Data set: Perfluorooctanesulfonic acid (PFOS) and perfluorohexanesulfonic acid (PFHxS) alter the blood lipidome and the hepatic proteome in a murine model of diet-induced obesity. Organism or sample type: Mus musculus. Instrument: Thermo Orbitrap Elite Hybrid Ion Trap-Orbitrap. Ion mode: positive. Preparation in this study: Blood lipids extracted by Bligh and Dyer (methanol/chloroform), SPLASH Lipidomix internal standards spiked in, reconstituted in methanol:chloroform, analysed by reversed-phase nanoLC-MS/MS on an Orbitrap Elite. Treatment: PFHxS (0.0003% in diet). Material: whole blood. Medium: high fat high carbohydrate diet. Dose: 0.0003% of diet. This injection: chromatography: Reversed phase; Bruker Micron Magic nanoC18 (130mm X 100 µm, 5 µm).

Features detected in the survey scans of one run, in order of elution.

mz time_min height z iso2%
523.114 26.62 8.9e2 - -
579.845 26.65 7.4e2 - -
432.885 26.67 4.1e3 - -
452.870 26.67 1.9e3 - -
454.867 26.67 1.6e3 - -
450.873 26.67 1.5e3 - -
392.288 26.67 8.7e2 - -
419.316 26.67 7.6e2 - -
437.236 26.67 7.3e2 - -
393.225 26.74 6.7e2 - -
743.435 26.77 1.6e3 2 -
533.191 26.77 1.0e3 - -
751.948 26.77 7.3e2 2 -
762.940 26.82 7.2e2 - -
362.025 26.82 6.6e2 - -
376.899 26.84 6.6e2 - -
448.121 26.89 1.3e3 - -
582.354 26.89 7.2e2 - -
590.867 26.91 8.7e2 - -
765.449 26.94 7.3e2 2 -
838.838 27.00 7.6e2 - -
718.913 27.00 6.7e2 - -
1014.519 27.07 9.4e2 - -
676.013 27.10 1.0e3 - -
1013.516 27.15 8.6e2 2 -
676.348 27.20 7.9e2 3 -
559.131 27.40 1.0e3 - -
430.888 27.43 6.1e3 - -
432.885 27.43 4.2e3 - -
428.891 27.43 3.7e3 - -
434.882 27.43 2.3e3 - -
452.870 27.43 1.4e3 - -
454.867 27.43 9.9e2 - -
743.193 27.43 7.2e2 - -
781.824 27.47 9.8e2 - -
832.821 27.50 6.6e2 - -
523.278 27.63 1.8e3 - -
525.275 27.65 7.1e2 - -
652.146 27.67 9.9e2 - -
469.106 27.70 8.9e2 - -
1260.329 27.76 7.5e2 - -
432.091 27.85 3.5e3 - -
448.121 27.88 1.6e3 - -
527.069 27.93 7.4e2 - -
690.159 27.93 6.7e2 - -
389.251 27.95 1.7e3 1 -
557.095 27.95 6.9e2 - -
360.032 27.98 8.4e2 - -
487.109 28.05 7.4e2 - -
1111.289 28.07 1.8e3 - -
1113.288 28.07 1.4e3 - -
1260.328 28.07 1.1e3 1 92
1146.326 28.07 8.5e2 - -
1037.271 28.07 7.2e2 1 -
815.214 28.18 1.1e3 - -
430.888 28.24 1.1e4 1 76
428.891 28.24 5.7e3 - -
452.870 28.24 3.5e3 - -
434.882 28.24 3.3e3 - -
454.867 28.24 2.7e3 - -
450.873 28.24 1.5e3 - -
415.052 28.24 1.3e3 - -
436.880 28.24 8.9e2 - -
394.301 28.28 1.4e3 - -
350.987 28.28 7.6e2 - -
816.215 28.31 7.5e2 - -
1112.290 28.33 1.8e3 - -
1114.288 28.33 1.1e3 - -
1185.308 28.33 9.7e2 - -
817.212 28.33 7.5e2 - -
387.199 28.38 9.5e2 - -
489.071 28.38 7.2e2 - -
486.112 28.40 8.7e2 - -
443.141 28.40 7.1e2 - -
464.150 28.40 6.7e2 - -
373.105 28.42 7.3e2 - -
561.111 28.45 7.6e2 - -
437.193 28.45 6.5e2 - -
488.092 28.47 6.9e2 - -
360.032 28.54 6.5e2 - -
356.073 28.56 1.7e3 - -
515.891 28.58 9.3e2 - -
493.030 28.63 6.7e2 - -
566.888 28.66 8.7e2 - -
430.888 28.71 9.3e3 - -
432.885 28.71 6.9e3 - -
434.882 28.71 3.3e3 - -
452.870 28.71 2.8e3 - -
454.867 28.71 2.4e3 - -
449.120 28.76 7.8e2 - -
452.881 28.83 8.2e2 - -
431.225 28.94 9.1e2 - -
523.114 29.09 1.2e3 - -
582.103 29.11 7.4e2 - -
653.143 29.11 6.6e2 - -
431.092 29.37 1.1e3 - -
475.251 29.37 9.2e2 - -
584.276 29.39 2.6e3 1 -
606.257 29.39 1.1e3 - -
393.225 29.39 8.1e2 - -
838.838 29.56 7.6e2 - -
564.140 29.59 2.3e3 1 -
596.155 29.59 1.4e3 - -
464.151 29.64 6.7e2 - -
471.096 29.67 6.7e2 - -
492.052 29.67 6.7e2 - -
465.143 29.70 1.1e3 - -
519.278 29.72 6.5e2 - -
595.154 29.84 4.0e3 - -
356.103 29.87 1.0e3 - -
443.141 29.89 8.4e2 - -
360.032 29.89 7.6e2 - -
554.176 29.92 6.7e2 - -
393.298 29.94 5.7e3 1 -
414.270 29.94 2.6e3 - -
371.316 29.94 1.8e3 1 -
392.288 29.94 9.8e2 - -
432.091 29.99 8.9e2 - -
413.077 30.02 1.1e3 - -
558.348 30.02 7.7e2 - -
563.304 30.05 9.2e2 - -
469.329 30.08 7.4e2 - -
522.135 30.11 3.1e3 - -
430.888 30.18 7.3e3 - -
432.885 30.18 7.1e3 - -
428.891 30.18 4.4e3 - -
434.882 30.18 3.2e3 - -
452.870 30.18 2.2e3 - -
454.867 30.18 1.7e3 - -
602.375 30.30 1.0e3 - -
832.241 30.52 7.2e2 - -
646.401 30.56 1.1e3 - -
447.293 30.68 2.1e3 1 -
1112.289 30.75 1.3e3 1 -
816.215 30.75 7.1e2 - -
359.064 30.75 6.7e2 - -
1111.290 30.75 6.5e2 - -
550.217 30.77 9.8e2 - -
471.307 30.77 7.1e2 - -
413.097 30.85 9.8e2 - -
690.427 30.85 8.5e2 - -
601.088 30.90 9.7e2 - -
751.439 30.94 1.6e3 - -
373.220 30.99 1.1e3 - -
935.448 30.99 8.4e2 - -
469.329 31.01 7.4e2 - -
441.072 31.04 5.6e3 1 -
459.083 31.04 2.6e3 - -
433.160 31.04 9.4e2 - -
781.824 31.04 7.3e2 - -
481.064 31.06 3.9e3 1 -
734.453 31.06 8.5e2 - -
476.109 31.09 1.1e3 - -
476.199 31.09 7.4e2 - -
460.086 31.11 8.5e2 - -
670.174 31.11 7.7e2 - -
449.121 31.11 6.7e2 - -
430.888 31.22 8.2e3 - -
432.885 31.22 5.7e3 - -
428.891 31.22 3.5e3 - -
434.882 31.22 2.7e3 - -
452.870 31.22 2.6e3 - -
454.867 31.22 2.2e3 - -
389.251 31.22 7.7e2 - -
414.061 31.46 5.3e3 1 -
454.053 31.46 1.4e3 - -
432.091 31.46 9.2e2 - -
432.071 31.51 9.2e2 - -
584.356 31.62 1.8e3 1 -
376.202 31.62 6.7e2 - -
685.203 31.67 4.7e3 - -
651.145 31.67 2.2e3 1 -
669.173 31.67 1.6e3 - -
687.200 31.67 1.6e3 - -
741.195 31.67 1.5e3 1 -
689.158 31.71 1.1e3 - -
560.872 31.71 6.7e2 - -
601.189 31.76 1.2e3 - -
387.098 31.78 1.0e3 - -
471.307 31.83 2.6e3 1 -
464.150 31.86 7.0e2 - -
698.255 31.86 7.0e2 - -
654.125 31.89 8.7e2 - -
493.030 31.98 6.8e2 - -
373.104 32.04 1.0e3 - -
743.193 32.10 6.8e2 - -
430.888 32.12 6.2e3 - -
432.885 32.12 4.9e3 - -
428.891 32.12 3.0e3 - -
434.883 32.12 2.4e3 - -
584.356 32.12 1.7e3 1 -
454.867 32.12 1.5e3 - -
389.251 32.12 8.7e2 - -
392.288 32.17 7.7e2 - -
664.198 32.22 1.7e3 1 -
686.200 32.31 3.4e3 - -
759.222 32.31 1.5e3 1 -
449.149 32.33 7.9e2 - -
430.888 32.35 6.6e3 1 80
428.891 32.35 3.0e3 - -
